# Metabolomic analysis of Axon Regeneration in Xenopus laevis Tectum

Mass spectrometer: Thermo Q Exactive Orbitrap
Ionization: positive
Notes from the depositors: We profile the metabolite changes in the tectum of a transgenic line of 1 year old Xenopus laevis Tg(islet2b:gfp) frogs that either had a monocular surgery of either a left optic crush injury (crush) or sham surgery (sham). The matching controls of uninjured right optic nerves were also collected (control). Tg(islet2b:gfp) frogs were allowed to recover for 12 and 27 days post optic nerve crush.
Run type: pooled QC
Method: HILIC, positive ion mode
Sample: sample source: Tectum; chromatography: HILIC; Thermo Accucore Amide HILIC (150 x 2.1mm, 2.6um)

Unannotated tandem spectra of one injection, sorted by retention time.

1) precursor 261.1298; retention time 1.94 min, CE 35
52.9181;5%,62.0232;6%,91.8633;15%,109.8813;5%,131.0499;5%,131.1476;5%,162.1897;5%,234.1830;5%,261.1300;100%

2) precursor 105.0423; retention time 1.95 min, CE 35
51.0434;57%,53.9287;72%,54.9254;73%,60.0813;91%,61.0847;100%,62.0437;80%,66.9175;62%,79.9636;60%,91.8627;97%

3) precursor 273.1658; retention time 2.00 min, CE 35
55.9749;4%,61.9034;4%,62.0602;5%,91.8625;15%,97.0776;5%,110.0378;6%,131.0512;5%,133.0369;5%,246.9622;5%,248.0129;7%,248.2314;7%,248.8635;5%,262.3017;5%,273.1663;100%

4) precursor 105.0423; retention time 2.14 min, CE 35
60.0814;87%,60.0828;25%,61.0847;100%,64.0163;83%,72.0207;22%,91.8619;49%,91.8642;32%

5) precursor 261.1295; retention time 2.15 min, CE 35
93.9359;7%,131.0622;11%,157.9479;8%,158.9689;9%,183.0985;7%,195.8080;8%,195.9666;10%,261.1301;100%

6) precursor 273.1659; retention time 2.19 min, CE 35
61.0726;16%,63.0294;16%,91.8629;67%,110.0125;20%,138.8757;17%,158.9228;16%,174.0227;16%,183.9547;18%,196.1387;17%,273.1659;100%

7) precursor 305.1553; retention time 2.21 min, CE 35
58.0658;36%,91.0545;100%,92.0578;13%,212.2365;20%,213.2401;7%,305.1559;26%

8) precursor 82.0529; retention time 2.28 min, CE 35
53.9981;64%,54.0345;40%,54.9115;24%,54.9138;26%,55.0014;46%,55.0378;50%,73.9257;27%,74.8815;28%,75.8917;27%,75.9981;27%,78.0701;27%,82.0529;100%

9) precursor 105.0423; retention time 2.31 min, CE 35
52.8943;6%,59.0691;6%,60.0814;29%,61.0303;6%,61.0848;36%,62.0951;7%,64.0163;100%,64.0559;6%,66.0776;8%,81.0016;8%,88.0218;8%

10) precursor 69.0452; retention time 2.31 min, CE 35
69.0452;100%

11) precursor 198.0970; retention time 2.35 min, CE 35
66.9351;3%,91.8626;12%,140.0725;33%,158.8890;4%,183.0782;4%,198.0971;100%

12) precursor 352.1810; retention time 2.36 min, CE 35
74.0969;100%,219.0564;14%,279.0923;85%

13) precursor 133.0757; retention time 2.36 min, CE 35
54.9539;2%,93.9546;2%,130.9618;1%,133.0757;100%

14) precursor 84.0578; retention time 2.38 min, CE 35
53.9307;39%,57.0531;45%,59.0498;100%,62.0433;43%,84.0577;57%

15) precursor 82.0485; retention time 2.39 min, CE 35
53.9981;61%,54.0345;48%,55.0014;74%,55.0378;100%,59.0498;16%,66.9086;17%,82.0485;84%

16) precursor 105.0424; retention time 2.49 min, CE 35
55.0124;7%,57.9705;7%,60.0813;21%,61.0848;47%,64.0163;100%,86.0898;9%

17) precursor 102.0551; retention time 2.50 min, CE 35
58.0658;85%,59.0736;100%,60.0450;6%,60.0814;6%,61.0290;37%,61.0402;7%,72.0449;6%,72.0813;14%,74.0969;20%,87.0682;87%,91.8625;15%

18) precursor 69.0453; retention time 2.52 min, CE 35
69.0453;100%

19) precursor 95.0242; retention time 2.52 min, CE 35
53.9981;13%,54.0345;100%

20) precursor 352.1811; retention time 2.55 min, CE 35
74.0969;100%,219.0560;16%,279.0923;73%

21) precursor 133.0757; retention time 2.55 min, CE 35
53.0174;1%,74.0323;2%,91.8625;3%,93.9588;2%,133.0757;100%

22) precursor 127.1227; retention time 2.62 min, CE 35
54.9699;2%,59.9003;2%,61.9281;2%,62.0112;2%,62.0534;2%,86.0603;3%,91.8640;5%,96.9073;2%,109.0759;4%,110.0691;2%,127.1228;100%

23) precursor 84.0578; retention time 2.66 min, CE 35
54.9577;100%,64.0741;98%,78.8988;87%

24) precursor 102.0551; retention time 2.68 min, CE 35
58.0658;64%,59.0736;48%,60.0450;7%,60.0814;8%,61.0290;52%,61.0402;8%,72.0813;12%,74.0969;38%,87.0682;100%

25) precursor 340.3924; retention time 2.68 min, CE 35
57.0705;11%,59.0497;6%,60.0814;16%,71.0860;10%,91.0545;13%,94.0436;6%,152.8619;6%,176.1719;6%,196.1855;5%,233.8353;4%,281.2461;11%,299.3487;7%,324.2708;6%,340.3926;100%

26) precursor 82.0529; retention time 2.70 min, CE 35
53.9981;79%,54.0345;56%,54.9951;22%,55.0015;63%,55.0378;63%,55.8973;15%,64.0734;15%,67.0296;21%,71.9642;17%,79.0432;14%,82.0530;100%,82.0549;17%

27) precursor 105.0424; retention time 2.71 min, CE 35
54.0099;11%,60.0814;26%,61.0847;40%,61.9422;11%,62.0304;15%,64.0163;100%,64.0188;19%,70.9046;11%,72.0917;11%,81.0601;14%,81.0857;14%,82.9324;14%,88.0758;15%,94.1284;12%

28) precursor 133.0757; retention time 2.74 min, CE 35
57.0906;2%,63.1443;1%,70.6055;2%,73.1296;2%,80.6981;2%,87.7108;5%,102.3399;2%,110.3775;2%,133.0757;100%

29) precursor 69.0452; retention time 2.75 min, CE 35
69.0453;100%

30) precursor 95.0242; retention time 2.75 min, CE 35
53.9981;13%,54.0345;100%

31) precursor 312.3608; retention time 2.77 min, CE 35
57.0705;6%,60.0814;12%,62.0069;5%,68.9674;5%,71.0860;6%,74.0968;7%,95.0467;5%,148.8536;5%,158.0036;5%,159.1526;6%,166.8729;5%,271.3175;7%,282.3424;5%,312.3612;100%

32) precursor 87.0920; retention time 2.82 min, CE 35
53.0334;11%,62.9148;12%,70.0656;39%,72.0767;91%,87.0919;100%

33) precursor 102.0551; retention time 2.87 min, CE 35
58.0658;52%,59.0736;45%,60.0450;10%,60.0814;4%,61.0290;80%,72.0812;9%,74.0969;37%,84.0448;5%,84.0811;4%,87.0682;100%,91.8620;6%

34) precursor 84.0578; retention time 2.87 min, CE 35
59.0498;93%,62.0019;74%,77.8875;59%,84.0576;100%

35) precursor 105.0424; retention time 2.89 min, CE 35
54.9818;8%,59.0692;9%,60.0813;15%,60.8877;8%,61.0847;43%,64.0163;100%,80.8691;9%,81.0713;8%,91.8624;19%

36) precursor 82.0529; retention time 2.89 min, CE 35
53.9981;71%,54.0345;32%,54.9678;15%,55.0015;45%,55.0378;73%,82.0529;100%

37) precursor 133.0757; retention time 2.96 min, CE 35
70.6144;1%,76.3274;1%,87.7087;1%,87.7128;1%,91.8635;1%,93.7996;1%,93.9524;1%,110.2714;1%,110.3602;1%,133.0756;100%

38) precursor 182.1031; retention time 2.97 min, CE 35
137.0454;100%

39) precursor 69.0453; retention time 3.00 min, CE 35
69.0453;100%

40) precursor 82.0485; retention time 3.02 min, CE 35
53.9981;69%,54.0345;45%,55.0014;46%,55.0379;87%,59.0498;22%,67.0296;29%,82.0485;100%

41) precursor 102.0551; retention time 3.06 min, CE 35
58.0658;94%,59.0736;82%,60.0450;10%,60.0814;9%,61.0290;80%,72.0448;8%,72.0813;13%,74.0969;40%,87.0682;100%

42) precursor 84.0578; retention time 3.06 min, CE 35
59.0498;89%,61.0289;97%,84.0578;100%

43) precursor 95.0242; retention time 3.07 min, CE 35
53.9981;12%,54.0345;100%

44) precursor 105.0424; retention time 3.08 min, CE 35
60.0813;23%,61.0848;31%,62.0733;5%,64.0163;100%

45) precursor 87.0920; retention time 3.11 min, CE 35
70.0656;16%,71.0734;17%,72.0768;90%,74.0969;15%,78.0668;12%,87.0918;100%

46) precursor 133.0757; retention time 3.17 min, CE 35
72.0424;1%,81.0777;2%,91.8622;2%,93.9616;2%,94.0354;1%,94.0680;2%,99.8983;2%,110.0740;2%,133.0757;100%

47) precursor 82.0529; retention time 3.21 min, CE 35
53.9980;48%,54.0345;49%,55.0013;15%,55.0378;85%,59.0498;24%,67.0296;37%,71.0230;15%,82.0529;100%

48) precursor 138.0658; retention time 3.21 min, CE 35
62.0891;6%,75.1044;6%,91.1136;100%,97.0761;13%,99.1135;8%,117.9619;7%

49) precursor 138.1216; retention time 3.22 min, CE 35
50.9533;8%,56.0138;12%,70.9444;9%,91.1135;44%,97.0762;100%,98.1026;9%,110.0297;10%,111.8552;10%

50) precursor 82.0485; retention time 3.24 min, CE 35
53.9981;71%,54.0345;53%,55.0014;51%,55.0378;77%,59.0498;21%,61.8940;18%,79.9435;21%,82.0485;100%

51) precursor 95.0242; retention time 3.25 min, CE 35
53.9981;10%,54.0345;100%

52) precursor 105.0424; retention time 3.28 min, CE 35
54.0378;10%,55.0712;14%,57.0252;14%,59.0299;11%,60.0813;18%,61.0847;21%,64.0164;92%,64.0187;15%,78.9743;12%,81.0453;15%,91.8604;22%,91.8635;100%

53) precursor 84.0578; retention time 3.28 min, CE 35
55.7781;71%,59.4677;76%,59.6710;73%,59.6724;87%,66.4396;80%,70.1892;74%,71.0151;100%,74.7037;79%,78.5846;76%

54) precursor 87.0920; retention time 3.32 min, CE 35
54.9421;15%,70.0656;40%,70.8997;14%,72.0768;28%,75.9884;13%,87.0920;100%

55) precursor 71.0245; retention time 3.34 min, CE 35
57.1775;91%,57.2667;81%,59.0610;95%,59.3013;97%,61.0766;86%,63.6717;96%,64.6296;84%,64.6481;90%,65.0132;84%,68.4814;100%

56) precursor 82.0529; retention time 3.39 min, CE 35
51.9793;21%,53.9981;82%,54.0345;60%,55.0378;88%,62.0729;20%,69.9158;21%,77.0390;23%,82.0529;100%

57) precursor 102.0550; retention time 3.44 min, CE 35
57.0704;6%,58.0658;54%,59.0736;32%,60.0450;9%,60.0814;13%,61.0290;100%,61.9898;5%,72.0449;6%,72.0812;12%,74.0969;46%,75.8796;5%,87.0682;78%,91.8607;13%,91.8638;26%

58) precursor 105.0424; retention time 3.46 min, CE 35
61.0847;12%,64.0163;100%,70.9873;9%,81.0618;10%,91.8626;52%,94.1137;11%,105.0452;13%

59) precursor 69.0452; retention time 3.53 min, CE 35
69.0453;100%

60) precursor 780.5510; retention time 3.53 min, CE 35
124.9996;11%,184.0727;100%,780.5512;8%

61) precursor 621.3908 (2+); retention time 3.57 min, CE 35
87.0443;21%,89.0600;100%,117.0909;7%,130.0860;13%,131.0700;4%,133.0856;89%,175.0960;5%,177.1116;38%,221.1376;10%

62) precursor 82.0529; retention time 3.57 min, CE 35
53.9981;55%,54.0345;31%,55.0014;52%,55.0378;88%,59.0498;27%,62.0631;13%,65.9423;14%,68.0937;14%,82.0527;100%

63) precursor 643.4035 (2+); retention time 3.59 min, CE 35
89.0600;100%,130.0860;9%,131.0699;7%,133.0855;63%,177.1117;19%,221.1379;6%

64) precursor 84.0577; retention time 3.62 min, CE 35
61.0043;81%,62.0508;95%,70.9472;100%

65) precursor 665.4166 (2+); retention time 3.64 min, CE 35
91.8628;5%,117.0909;9%,130.0860;11%,131.0701;13%,133.0856;100%,175.0961;6%,177.1116;35%,221.1379;8%,353.2158;4%

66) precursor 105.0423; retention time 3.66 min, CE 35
54.9642;14%,55.0169;16%,55.0186;15%,64.0163;100%,64.0187;26%,70.0694;15%,74.0837;16%,81.0679;16%,91.8617;75%,93.9972;15%,94.0242;17%,100.1260;16%,105.0450;19%

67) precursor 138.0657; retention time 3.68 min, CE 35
54.9608;5%,56.0136;6%,74.0872;8%,91.1135;100%,91.8619;7%,97.0398;7%

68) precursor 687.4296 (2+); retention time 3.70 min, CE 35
117.0910;10%,130.0860;11%,131.0700;11%,133.0855;100%,175.0960;6%,177.1115;36%,221.1377;7%

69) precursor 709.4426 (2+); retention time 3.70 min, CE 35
117.0910;8%,130.0859;8%,131.0699;8%,133.0855;100%,175.0960;6%,177.1116;40%,184.0727;5%,221.1375;12%,283.1736;5%

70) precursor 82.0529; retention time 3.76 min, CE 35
52.9854;21%,53.9980;100%,54.0345;35%,54.9673;22%,55.0015;57%,55.0315;29%,55.0378;92%,76.9323;22%,82.0529;84%

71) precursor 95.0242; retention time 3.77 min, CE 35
53.9981;15%,54.0345;100%

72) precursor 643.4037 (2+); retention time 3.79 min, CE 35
89.0600;100%,130.0860;7%,131.0701;4%,133.0855;58%,177.1115;15%,221.1375;6%,789.3871;4%

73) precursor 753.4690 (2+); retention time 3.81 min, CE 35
113.0596;5%,117.0909;11%,131.0698;7%,133.0855;100%,175.0960;7%,177.1115;38%,221.1376;11%,353.2151;4%,441.3157;4%,789.3799;4%

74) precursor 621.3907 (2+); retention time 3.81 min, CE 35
87.0444;23%,87.7082;5%,89.0600;100%,130.0859;8%,131.0701;5%,133.0855;66%,134.0889;5%,177.1116;21%,221.1378;5%,993.3432;4%

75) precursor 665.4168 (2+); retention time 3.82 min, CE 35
117.0909;8%,130.0860;14%,131.0699;9%,133.0856;100%,134.0891;5%,159.1015;4%,175.0958;5%,177.1116;32%,221.1382;9%

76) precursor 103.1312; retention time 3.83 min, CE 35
58.0658;2%,59.0691;1%,60.0814;1%,62.0606;1%,72.0813;1%,74.0969;3%,75.1003;6%,103.1312;100%

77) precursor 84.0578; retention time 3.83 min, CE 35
59.0497;63%,61.0289;59%,84.0577;100%

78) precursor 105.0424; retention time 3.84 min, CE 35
55.0331;13%,58.9358;12%,60.0814;22%,61.0847;42%,64.0164;100%,64.0188;26%,91.8610;35%,91.8640;29%,93.0503;15%,95.9437;13%

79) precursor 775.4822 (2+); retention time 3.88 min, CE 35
117.0909;11%,131.0699;8%,133.0856;100%,175.0960;10%,177.1116;49%,184.0726;7%,199.1245;6%,221.1377;19%,265.1637;5%,283.1743;6%,327.2008;5%,353.2153;4%,385.2723;5%,397.2426;5%

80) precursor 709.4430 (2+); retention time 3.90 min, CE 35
117.0909;9%,130.0859;8%,131.0700;9%,133.0856;100%,175.0962;6%,177.1116;27%,221.1384;8%

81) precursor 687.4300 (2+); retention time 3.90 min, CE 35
113.0597;6%,117.0910;7%,130.0859;10%,131.0701;9%,133.0855;100%,134.0889;4%,175.0961;4%,177.1115;39%,199.1242;5%,221.1377;15%,283.1744;4%,327.2003;5%,353.2151;4%

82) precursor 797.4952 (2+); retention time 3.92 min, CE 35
113.0595;6%,117.0909;7%,131.0697;10%,133.0856;100%,175.0959;9%,177.1116;46%,184.0729;7%,221.1378;13%,353.2179;5%,789.3655;6%,992.4960;6%,993.3898;5%,1196.4358;5%,1202.9879;5%

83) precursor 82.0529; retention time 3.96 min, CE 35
53.9981;65%,54.0345;52%,55.0015;55%,55.0379;100%,59.0497;30%,62.0583;23%,64.9799;17%,82.0530;100%

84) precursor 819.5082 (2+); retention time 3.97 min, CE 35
113.0595;7%,117.0909;8%,131.0699;7%,133.0855;100%,134.0890;5%,175.0957;11%,177.1115;38%,184.0728;28%,185.0760;6%,221.1377;13%,1207.3549;5%,1312.7944;6%,1366.7473;6%,1456.3815;5%

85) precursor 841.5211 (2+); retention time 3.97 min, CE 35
117.0908;7%,131.0696;14%,133.0855;100%,175.0962;6%,177.1113;35%,248.1275;6%,353.2153;6%,635.2208;9%,789.4080;12%,891.0381;6%,991.5740;8%,992.4849;7%,993.4248;7%,994.3492;8%

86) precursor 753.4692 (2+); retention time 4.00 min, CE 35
113.0596;5%,117.0910;9%,130.0860;5%,131.0698;8%,133.0856;100%,175.0957;5%,177.1116;33%,221.1377;9%

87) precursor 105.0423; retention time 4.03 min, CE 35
61.0846;20%,64.0163;100%,64.0188;20%

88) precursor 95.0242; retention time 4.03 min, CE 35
53.9981;11%,54.0345;100%

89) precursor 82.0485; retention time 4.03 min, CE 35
51.9833;21%,53.9981;49%,54.0344;57%,54.9478;28%,54.9752;25%,55.0013;70%,55.0379;100%,59.0499;34%,62.0612;29%,82.0484;64%

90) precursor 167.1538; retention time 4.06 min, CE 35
55.0657;5%,59.0498;14%,62.9804;5%,73.9014;6%,80.9026;5%,91.8613;30%,91.8645;15%,94.0324;6%,109.0762;25%,167.1538;100%

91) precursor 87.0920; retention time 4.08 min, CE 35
54.9060;2%,59.0609;4%,66.9315;2%,68.8782;2%,70.0656;39%,72.0769;2%,74.0969;2%,78.9501;3%,87.0920;100%
